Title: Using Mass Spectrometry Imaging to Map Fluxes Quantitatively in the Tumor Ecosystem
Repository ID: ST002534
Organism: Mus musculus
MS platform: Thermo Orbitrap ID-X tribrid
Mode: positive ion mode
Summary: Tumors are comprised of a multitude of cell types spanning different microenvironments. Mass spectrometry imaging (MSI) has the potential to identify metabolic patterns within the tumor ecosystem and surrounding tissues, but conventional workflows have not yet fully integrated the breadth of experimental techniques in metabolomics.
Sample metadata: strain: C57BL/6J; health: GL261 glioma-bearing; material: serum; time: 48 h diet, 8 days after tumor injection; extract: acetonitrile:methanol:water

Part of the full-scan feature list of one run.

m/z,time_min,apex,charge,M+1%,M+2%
204.113,4.16,6.6e4,-,-,-
132.106,4.16,5.7e4,-,-,-
207.127,4.16,5.6e4,-,-,-
173.408,4.16,5.6e4,-,-,-
204.142,4.16,3.0e4,-,-,-
204.106,4.16,2.6e4,-,-,-
133.108,4.16,2.5e4,-,-,-
563.164,4.16,2.3e4,-,-,-
87.093,4.16,1.6e4,-,-,-
80.024,4.16,1.4e4,-,-,-
304.175,4.16,1.3e4,-,-,-
194.084,4.19,9.0e4,-,-,-
545.195,4.19,8.1e4,-,-,-
547.202,4.19,5.5e4,-,-,-
118.093,4.19,5.4e4,-,-,-
546.198,4.19,5.1e4,-,-,-
270.085,4.19,2.3e4,-,-,-
524.371,4.19,1.7e4,-,-,-
599.090,4.19,1.4e4,-,-,-
273.101,4.22,1.7e5,-,-,-
186.112,4.22,1.5e5,-,-,-
327.141,4.22,1.2e5,1,15,-
141.059,4.22,1.1e5,-,-,-
562.160,4.22,2.9e4,-,-,-
466.265,4.22,1.9e4,-,-,-
480.176,4.22,1.9e4,-,-,-
790.614,4.22,1.3e4,-,-,-
279.093,4.22,1.3e4,-,-,-
559.150,4.26,8.8e4,1,33,25
296.087,4.26,7.9e4,-,-,-
94.040,4.26,7.3e4,-,-,-
137.054,4.26,5.3e4,-,-,-
137.037,4.26,5.1e4,-,-,-
564.167,4.26,4.6e4,1,34,-
373.062,4.26,2.4e4,-,-,-
107.086,4.26,1.8e4,-,-,-
400.306,4.26,1.5e4,-,-,-
537.535,4.26,1.4e4,-,-,-
170.056,4.26,1.4e4,-,-,-
243.170,4.26,1.3e4,-,-,-
